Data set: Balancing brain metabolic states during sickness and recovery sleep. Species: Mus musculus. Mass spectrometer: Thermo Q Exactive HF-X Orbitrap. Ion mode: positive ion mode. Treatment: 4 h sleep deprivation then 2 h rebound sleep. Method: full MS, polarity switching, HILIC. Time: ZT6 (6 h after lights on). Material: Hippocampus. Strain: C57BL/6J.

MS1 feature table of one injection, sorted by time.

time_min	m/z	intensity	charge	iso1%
7.51	141.999	1.4e6	-	-
7.51	213.016	8.9e5	-	-
7.51	147.076	4.2e5	-	-
7.51	195.123	3.8e5	-	-
7.51	230.042	3.8e5	-	-
7.53	98.071	7.1e5	-	-
7.53	112.087	3.9e5	-	-
7.55	189.123	2.5e6	-	-
7.55	192.065	2.3e6	1	10
7.55	146.060	4.8e5	-	-
7.56	786.163	6.7e5	1	36
7.56	302.100	4.5e5	-	-
7.56	204.098	4.0e5	-	-
7.58	122.081	3.9e6	1	3
7.58	199.036	3.6e6	1	5
7.58	152.057	3.5e6	1	6
7.58	221.018	4.3e5	-	-
7.58	391.960	3.8e5	-	-
7.58	212.104	3.7e5	-	-
7.60	203.052	3.6e6	1	8
7.60	247.165	3.0e6	1	11
7.60	284.099	2.9e6	1	12
7.60	184.088	2.3e6	-	-
7.60	132.102	1.9e6	-	-
7.60	127.039	7.2e5	-	-
7.60	190.127	3.1e5	-	-
7.62	198.097	2.4e6	-	-
7.62	125.071	2.3e6	1	8
7.62	180.087	2.0e6	-	-
7.62	143.081	9.1e5	-	-
7.62	162.122	4.7e5	-	-
7.62	97.028	4.4e5	-	-
7.62	180.159	3.5e5	-	-
7.62	99.044	3.3e5	-	-
7.62	84.081	3.1e5	-	-
7.64	247.129	6.1e5	-	-
7.66	212.098	3.3e6	-	-
7.66	85.028	1.2e6	-	-
7.66	190.082	4.2e5	-	-
7.66	234.108	3.3e5	-	-
7.68	162.094	2.7e6	1	11
7.68	162.107	1.7e6	1	13
7.68	350.121	5.4e5	-	-
7.68	325.035	3.5e5	-	-
7.68	133.061	3.5e5	-	-
7.68	214.102	3.2e5	-	-
7.70	224.128	2.6e6	1	14
7.70	172.169	1.4e6	1	10
7.70	202.180	1.3e6	1	16
7.70	212.120	1.2e6	-	-
7.70	215.094	5.7e5	-	-
7.70	446.119	5.3e5	-	-
7.71	98.984	2.3e6	-	-
7.71	102.091	2.0e6	-	-
7.71	163.109	1.9e6	-	-
7.71	103.039	1.4e6	-	-
7.71	134.081	1.3e6	-	-
7.71	315.158	9.5e5	-	-
7.71	194.117	9.2e5	-	-
7.71	97.056	6.8e5	-	-
7.71	140.011	5.5e5	-	-
7.71	192.113	5.3e5	-	-
7.71	219.134	5.1e5	-	-
7.71	161.514	4.9e5	-	-
7.71	192.130	4.8e5	-	-
7.71	162.714	4.7e5	-	-
7.71	212.085	3.9e5	-	-
7.71	92.057	3.5e5	-	-
7.71	145.086	3.2e5	-	-
7.73	191.105	5.0e6	-	-
7.73	124.087	4.4e6	-	-
7.73	125.051	3.3e6	-	-
7.73	119.049	2.9e6	1	9
7.73	269.039	1.6e6	-	-
7.73	428.131	1.5e6	1	14
7.73	438.158	1.4e6	-	-
7.73	275.134	1.2e6	-	-
7.73	101.069	1.0e6	-	-
7.73	93.061	9.5e5	-	-
7.73	430.138	8.8e5	-	-
7.73	173.021	6.8e5	-	-
7.73	134.117	6.2e5	-	-
7.73	393.168	5.9e5	-	-
7.73	365.161	5.8e5	-	-
7.73	121.065	5.1e5	-	-
7.73	220.182	4.8e5	-	-
7.73	218.110	3.3e5	-	-
7.75	144.065	5.5e6	1	5
7.75	130.067	5.5e6	-	-
7.75	162.096	5.0e6	1	6
7.75	130.050	3.0e6	-	-
7.75	127.076	2.8e6	-	-
7.75	147.044	2.6e6	1	14
7.75	156.074	2.5e6	-	-
7.75	98.078	1.7e6	-	-
7.75	121.056	1.6e6	-	-
7.75	149.051	1.5e6	-	-
7.75	95.049	1.3e6	-	-
7.75	213.095	1.2e6	-	-
7.75	84.044	9.0e5	-	-
7.75	144.096	8.2e5	-	-
7.75	162.119	7.8e5	-	-
7.75	373.182	7.6e5	-	-
7.75	115.086	6.8e5	-	-
7.75	118.065	6.4e5	-	-
7.75	194.112	5.4e5	-	-
7.75	193.082	4.1e5	-	-
7.75	383.209	4.0e5	-	-
7.75	375.188	4.0e5	-	-
7.75	395.175	3.8e5	-	-
7.75	108.081	3.6e5	-	-
7.75	163.119	3.6e5	-	-
7.75	129.064	3.5e5	-	-
7.75	117.091	3.2e5	-	-
7.75	166.107	3.1e5	-	-
7.75	363.154	3.0e5	-	-
7.77	91.054	2.4e6	-	-
7.77	403.195	6.5e5	-	-
7.77	182.061	5.8e5	-	-
7.79	104.079	3.2e5	-	-
7.81	276.144	2.2e6	1	18
7.81	279.118	4.4e5	-	-
7.83	166.053	2.9e6	-	-
7.83	192.050	2.9e6	-	-
7.83	86.060	1.7e6	-	-
7.83	212.090	1.2e6	-	-
7.83	250.051	7.2e5	-	-
7.83	391.284	4.4e5	-	-
7.83	344.091	4.2e5	-	-
7.83	87.044	3.8e5	-	-
7.83	212.112	3.4e5	-	-
7.83	116.143	3.2e5	-	-
7.85	172.067	4.7e6	-	-
7.85	130.159	2.5e6	1	7
7.85	144.102	4.3e5	-	-
7.90	205.068	1.6e6	-	-
7.90	148.097	7.6e5	-	-
7.90	262.128	6.1e5	-	-
7.92	217.154	8.3e5	-	-
7.92	313.983	3.8e5	-	-
7.92	391.960	3.3e5	1	38
7.94	234.077	3.0e6	-	-
7.94	90.091	9.5e5	-	-
7.94	201.016	5.6e5	-	-
7.96	125.071	2.2e6	1	7
7.96	246.145	8.4e5	-	-
7.96	220.190	6.0e5	-	-
7.96	398.130	3.2e5	-	-
7.98	282.119	5.0e6	1	10
7.98	205.068	4.5e6	1	5
7.98	147.065	4.6e5	-	-
7.98	111.044	4.5e5	-	-
8.00	183.086	4.2e6	-	-
8.00	129.055	9.2e5	-	-
8.00	200.113	7.9e5	-	-
8.00	165.076	4.9e5	-	-
8.00	378.150	4.1e5	-	-
8.02	124.087	4.2e6	-	-
8.02	150.077	5.5e5	-	-
8.02	70.065	3.7e5	-	-
8.02	219.098	3.0e5	-	-
8.03	248.113	1.0e6	1	13
8.03	277.089	3.7e5	-	-
8.03	358.170	3.2e5	-	-
8.03	158.081	3.2e5	-	-
8.05	180.087	9.8e5	-	-
8.05	272.134	4.7e5	-	-
8.07	332.075	3.0e5	-	-
8.09	350.101	8.6e5	1	12
8.11	322.106	3.2e6	1	10
8.11	413.176	2.9e6	1	15
8.11	132.102	2.0e6	-	-
8.11	348.069	1.6e6	1	13
8.11	121.028	1.4e6	-	-
8.11	212.089	1.3e6	-	-
8.11	641.200	1.1e6	1	26
8.11	256.081	1.0e6	-	-
8.11	197.044	6.8e5	-	-
8.11	112.076	6.3e5	-	-
8.11	214.071	4.4e5	-	-
8.11	151.039	4.1e5	-	-
8.11	395.165	3.8e5	-	-
8.11	250.092	3.7e5	-	-
8.11	232.081	3.5e5	-	-
8.11	215.055	3.3e5	-	-
8.11	179.034	3.2e5	-	-
8.11	351.113	3.0e5	-	-
8.13	314.084	1.3e6	1	11
8.13	212.071	1.1e6	-	-
8.13	423.182	8.3e5	-	-
8.13	543.182	7.6e5	1	25
8.15	132.065	4.7e5	-	-
8.15	196.060	3.3e5	-	-
8.15	176.128	2.9e5	-	-
8.17	135.101	3.1e6	-	-
8.17	261.119	4.7e5	-	-
8.17	146.045	3.1e5	-	-
8.19	125.071	2.3e6	-	-
8.19	148.060	5.8e5	-	-
8.20	144.982	1.5e6	-	-
